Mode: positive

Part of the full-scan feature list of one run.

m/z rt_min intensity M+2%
143.047 5.50 1.1e1 -
102.024 5.50 1.8e1 -
100.512 5.50 1.2e1 -
197.153 5.50 1.1e1 -
331.068 5.51 5.3e1 -
141.967 5.52 3.9e1 -
128.955 5.54 4.6e1 -
102.019 5.54 1.5e1 -
756.214 5.54 1.1e1 -
130.012 5.55 2.3e1 -
285.156 5.55 2.3e1 -
110.024 5.55 1.9e1 -
715.142 5.56 3.7e1 -
186.959 5.56 3.9e1 -
801.183 5.56 3.6e1 -
715.150 5.56 2.6e1 -
557.124 5.57 3.2e1 -
317.243 5.57 1.5e1 -
111.993 5.58 2.3e1 -
258.884 5.58 1.0e1 -
130.972 5.61 6.2e1 -
139.990 5.61 1.2e1 -
158.004 5.61 3.3e1 -
468.213 5.63 4.9e1 -
745.123 5.63 1.0e1 -
111.527 5.64 8.1e0 -
719.169 5.65 6.3e1 -
113.970 5.65 6.2e1 -
563.248 5.65 3.2e1 -
115.970 5.67 1.5e1 -
111.989 5.68 1.8e1 -
567.141 5.69 5.7e1 -
158.006 5.69 3.9e1 -
741.159 5.69 1.6e1 -
186.956 5.70 3.6e1 -
156.964 5.71 1.1e1 -
579.093 5.72 3.4e1 -
773.209 5.72 2.1e1 -
711.138 5.72 2.1e1 -
788.070 5.72 1.0e1 -
112.023 5.72 1.9e1 -
112.020 5.73 2.4e1 -
102.021 5.73 1.9e1 -
771.150 5.74 5.5e1 -
130.012 5.74 1.6e1 -
143.964 5.75 7.1e0 -
159.970 5.76 1.1e1 -
331.070 5.78 2.7e1 -
114.977 5.78 1.2e1 -
130.015 5.78 1.5e1 -
156.970 5.79 1.1e1 -
128.957 5.80 4.8e1 -
659.119 5.80 1.6e1 -
102.017 5.83 1.7e1 -
110.022 5.83 2.0e1 -
171.997 5.83 1.2e1 -
141.964 5.84 5.0e1 -
115.971 5.84 1.8e1 -
1309.897 5.85 1.7e1 -
227.023 5.86 2.3e1 -
1123.188 5.86 2.0e1 -
111.990 5.86 1.9e1 -
145.934 5.86 1.5e1 -
139.992 5.86 8.1e0 -
143.044 5.88 1.6e1 -
154.992 5.89 1.8e1 -
139.042 5.89 2.4e1 -
121.035 5.89 1.5e1 -
169.981 5.89 1.3e1 -
250.983 5.90 1.1e1 -
110.026 5.91 1.3e1 -
689.170 5.92 1.8e1 -
112.966 5.94 1.3e1 -
311.120 5.94 1.2e1 -
115.966 5.94 1.1e1 -
156.972 5.96 1.4e1 -
100.513 5.96 1.4e1 -
186.957 5.97 3.8e1 -
169.975 5.97 1.3e1 -
687.139 5.98 2.3e1 -
741.122 5.98 1.3e1 -
114.974 6.00 1.2e1 -
158.003 6.03 3.4e1 -
982.805 6.03 1.1e1 -
699.148 6.04 5.7e1 27
130.014 6.04 1.1e1 -
631.122 6.05 2.0e1 -
775.144 6.05 2.5e1 -
143.049 6.07 8.9e0 -
659.164 6.08 5.2e1 -
112.022 6.08 2.0e1 -
139.027 6.08 8.1e0 -
691.181 6.11 1.2e1 -
186.958 6.11 4.3e1 -
186.954 6.12 4.0e1 -
110.024 6.13 2.0e1 -
171.992 6.13 1.3e1 -
143.042 6.13 9.0e0 -
158.006 6.14 4.6e1 -
169.983 6.16 1.5e1 -
145.935 6.16 1.6e1 -
241.884 6.16 9.1e0 -
114.979 6.16 8.1e0 -
111.990 6.19 1.9e1 -
112.022 6.21 2.7e1 -
115.968 6.21 1.7e1 -
112.019 6.22 2.2e1 -
114.969 6.22 1.1e1 -
111.529 6.22 8.1e0 -
643.121 6.23 1.5e1 -
130.013 6.24 2.0e1 -
139.989 6.24 1.2e1 -
186.961 6.26 3.4e1 -
111.985 6.26 1.5e1 -
128.956 6.27 5.5e1 -
689.167 6.27 4.3e1 -
100.514 6.27 1.8e1 -
102.018 6.28 1.6e1 -
143.961 6.28 1.3e1 -
149.024 6.29 8.1e0 -
399.188 6.30 2.5e1 -
690.176 6.30 1.4e1 -
143.039 6.30 1.1e1 -
430.113 6.32 5.8e1 -
179.142 6.32 3.6e1 -
149.958 6.32 8.5e0 -
714.254 6.33 1.7e1 -
114.973 6.33 1.2e1 -
111.989 6.34 1.9e1 -
145.939 6.34 1.2e1 -
669.139 6.35 4.1e1 -
112.959 6.37 1.3e1 -
110.025 6.38 1.8e1 -
659.064 6.38 8.3e0 -
778.179 6.39 3.8e1 -
810.203 6.39 3.1e1 -
177.055 6.39 2.3e1 -
873.107 6.40 6.2e1 -
556.106 6.41 3.8e1 -
186.960 6.42 4.5e1 -
116.977 6.44 8.1e0 -
100.511 6.44 9.4e0 -
143.048 6.45 1.2e1 -
186.956 6.46 3.9e1 -
154.994 6.47 1.5e1 -
159.967 6.47 1.4e1 -
171.994 6.47 1.2e1 -
419.077 6.48 2.8e1 -
111.524 6.49 7.1e0 -
116.982 6.54 8.1e0 -
117.938 6.54 7.8e0 -
158.003 6.55 3.6e1 -
130.012 6.55 2.2e1 -
102.020 6.55 1.7e1 -
114.972 6.55 1.1e1 -
154.990 6.55 1.8e1 -
100.514 6.56 1.1e1 -
113.018 6.56 8.1e0 -
143.964 6.60 1.0e1 -
800.221 6.61 1.7e1 -
141.961 6.62 3.0e1 -
567.273 6.62 2.5e1 -
154.988 6.62 1.7e1 -
159.969 6.64 1.1e1 -
143.046 6.66 1.2e1 -
112.959 6.66 1.0e1 -
116.980 6.66 8.1e0 -
111.987 6.68 2.1e1 -
130.014 6.69 1.7e1 -
100.517 6.69 1.1e1 -
169.985 6.69 1.1e1 -
113.019 6.69 9.1e0 -
141.964 6.71 4.1e1 -
156.970 6.71 1.3e1 -
143.966 6.71 1.2e1 -
130.011 6.74 1.8e1 -
102.020 6.74 1.6e1 -
110.023 6.75 2.6e1 -
128.959 6.76 4.4e1 -
115.969 6.76 1.5e1 -
159.969 6.76 1.2e1 -
128.955 6.80 5.6e1 -
111.024 6.81 6.4e1 -
112.964 6.82 1.4e1 -
182.968 6.84 1.1e1 -
111.524 6.85 1.0e1 -
111.989 6.86 2.1e1 -
171.993 6.86 1.9e1 -
100.517 6.86 1.4e1 -
158.006 6.91 3.5e1 -
130.012 6.92 2.2e1 -
115.971 6.93 1.6e1 -
100.513 6.94 1.4e1 -
186.956 6.95 4.5e1 -
171.994 6.96 2.4e1 -
241.885 6.96 1.7e1 -
156.967 6.96 8.8e0 -
111.990 6.97 1.8e1 -
599.271 6.98 5.0e1 -
149.960 7.01 1.0e1 -
497.116 7.02 5.3e1 -
241.877 7.03 8.1e0 -
169.982 7.04 1.4e1 -
141.965 7.04 4.8e1 -
158.003 7.04 3.3e1 -
171.993 7.04 1.5e1 -
102.020 7.04 1.5e1 -
258.878 7.04 7.1e0 -
601.291 7.06 1.6e1 -
839.162 7.06 1.4e1 -
102.015 7.06 1.3e1 -
426.006 7.07 1.0e1 -
111.989 7.09 3.0e1 -
158.007 7.09 3.7e1 -
100.512 7.09 1.7e1 -
114.981 7.09 9.1e0 -
143.964 7.10 1.1e1 -
139.991 7.11 1.2e1 -
112.959 7.12 1.2e1 -
680.385 7.15 3.1e1 -
311.214 7.15 2.4e1 -
425.126 7.15 9.1e0 -
182.961 7.15 8.5e0 -
715.330 7.15 5.4e1 -
346.247 7.15 3.2e1 -
141.961 7.15 3.0e1 -
133.105 7.15 2.3e1 -
171.103 7.15 2.0e1 -
595.248 7.15 8.1e0 -
121.105 7.15 7.6e0 -
360.263 7.16 4.4e1 -
307.078 7.16 4.0e1 -
235.169 7.16 3.0e1 -
135.122 7.16 2.5e1 -
424.145 7.16 1.8e1 -
257.190 7.17 4.3e1 -
683.358 7.17 1.1e1 -
557.120 7.18 2.8e1 -
497.117 7.20 4.6e1 -
297.209 7.20 1.4e1 -
111.524 7.20 1.0e1 -
143.040 7.21 9.0e0 -
102.016 7.22 1.3e1 -
112.021 7.25 3.4e1 -
171.997 7.26 1.2e1 -
241.876 7.26 9.1e0 -
117.939 7.26 9.1e0 -
236.936 7.27 8.1e0 -
117.966 7.28 8.1e0 -
159.964 7.29 1.6e1 -
113.025 7.29 9.1e0 -
186.958 7.31 4.3e1 -
115.971 7.34 1.6e1 -
112.523 7.34 8.1e0 -
141.964 7.35 4.9e1 -
143.043 7.35 1.1e1 -
114.977 7.36 1.3e1 -
145.932 7.37 1.4e1 -
171.997 7.37 1.6e1 -
143.041 7.38 1.0e1 -
130.974 7.39 5.4e1 -
110.024 7.40 2.2e1 -
138.976 7.41 8.1e0 -
130.012 7.42 2.2e1 -
139.987 7.42 1.3e1 -
154.988 7.43 1.4e1 -
112.968 7.45 1.3e1 -
130.971 7.46 5.8e1 -
141.966 7.46 4.9e1 -
186.957 7.46 3.7e1 -
158.005 7.46 3.3e1 -
128.956 7.48 5.6e1 -
115.973 7.48 2.2e1 -
111.522 7.48 1.3e1 -
147.118 7.51 4.6e1 -
100.515 7.51 1.4e1 -
145.940 7.52 1.3e1 -
156.985 7.52 7.4e0 -
139.990 7.53 2.1e1 -
102.021 7.54 1.7e1 -
171.991 7.54 1.4e1 -
121.104 7.57 8.1e0 -
114.976 7.57 8.1e0 -
111.086 7.57 7.2e0 -
507.331 7.58 4.2e1 -
686.414 7.58 4.0e1 -
720.342 7.58 1.7e1 -
712.353 7.59 2.1e1 -
283.103 7.59 1.2e1 -
376.291 7.59 5.9e1 -
387.157 7.59 5.6e1 -
683.419 7.59 4.9e1 -
159.121 7.59 4.6e1 -
348.255 7.59 3.4e1 -
167.149 7.59 2.7e1 -
151.115 7.59 1.8e1 -
362.275 7.60 4.4e1 -
308.078 7.60 2.7e1 -
133.105 7.60 2.0e1 -
111.985 7.60 1.7e1 -
112.968 7.60 1.4e1 -
115.970 7.61 1.4e1 -
110.020 7.64 1.9e1 -
141.962 7.66 3.3e1 -
114.973 7.66 1.5e1 -
119.093 7.68 3.3e1 -
135.121 7.69 3.5e1 -
105.075 7.69 1.8e1 -
102.018 7.69 1.5e1 -
481.215 7.69 1.0e1 -
130.973 7.70 3.9e1 -
137.136 7.70 3.7e1 -
267.105 7.70 4.5e1 -
273.070 7.70 3.5e1 -
310.078 7.70 2.3e1 -
123.088 7.70 1.6e1 -
156.966 7.70 1.0e1 -
102.023 7.71 1.3e1 -
186.955 7.73 3.8e1 -
110.025 7.73 1.8e1 -
100.511 7.74 1.3e1 -
114.977 7.74 1.2e1 -
130.014 7.75 1.6e1 -
111.523 7.75 1.0e1 -
140.959 7.76 7.6e0 -
111.527 7.77 1.3e1 -
186.958 7.78 4.7e1 -
102.017 7.78 1.2e1 -
158.007 7.79 4.1e1 -
184.990 7.79 1.3e1 -
101.076 7.79 9.3e0 -
111.989 7.80 1.9e1 -
100.514 7.81 1.7e1 -
169.979 7.82 1.6e1 -
117.940 7.84 1.1e1 -
131.975 7.84 7.1e0 -
102.021 7.85 1.5e1 -
156.968 7.86 1.1e1 -
159.970 7.86 1.0e1 -
143.045 7.87 9.9e0 -
114.971 7.87 9.1e0 -
141.963 7.88 4.1e1 -
100.516 7.88 1.5e1 -
112.960 7.88 1.1e1 -
128.955 7.91 4.7e1 -
602.318 7.91 3.7e1 -
617.206 7.91 8.1e0 -
679.217 7.92 2.4e1 -
154.998 7.92 1.3e1 -
531.267 7.93 5.2e1 -
641.202 7.93 1.7e1 -
257.221 7.94 3.9e1 -
609.259 7.94 2.2e1 -
111.990 7.94 1.9e1 -
505.255 7.95 2.6e1 -
532.258 7.95 2.6e1 -
608.265 7.95 2.2e1 -
143.965 7.96 1.4e1 -
273.215 7.96 1.3e1 -
548.262 7.96 1.2e1 -
115.968 7.97 1.7e1 -
102.016 7.97 1.0e1 -
112.959 7.97 1.2e1 -
636.183 7.98 2.5e1 -
115.974 7.99 1.4e1 -
111.527 8.00 1.1e1 -
169.976 8.02 1.9e1 -
102.024 8.02 1.7e1 -
117.939 8.02 9.1e0 -
137.987 8.02 8.1e0 -
130.012 8.04 1.8e1 -
154.990 8.04 1.6e1 -
130.971 8.05 5.8e1 -
143.043 8.05 9.0e0 -
171.993 8.06 2.3e1 -
158.001 8.08 3.7e1 -
112.522 8.08 1.0e1 -
102.019 8.12 1.6e1 -
258.887 8.12 1.1e1 -
159.971 8.12 1.1e1 -
113.025 8.12 1.0e1 -
130.010 8.13 1.8e1 -
158.005 8.13 4.2e1 -
130.969 8.15 5.9e1 -
145.934 8.15 1.1e1 -
112.522 8.15 7.1e0 -
141.963 8.17 4.6e1 -
241.877 8.19 1.6e1 -
182.978 8.19 1.5e1 -
143.965 8.19 1.1e1 -
110.023 8.19 3.2e1 -
139.989 8.19 2.0e1 -
156.982 8.22 7.6e0 -
113.017 8.22 7.6e0 -
114.975 8.24 1.6e1 -
102.021 8.27 1.9e1 -
159.970 8.28 1.6e1 -
165.990 8.30 1.0e1 -
250.176 8.32 1.8e1 -
111.524 8.32 1.7e1 -
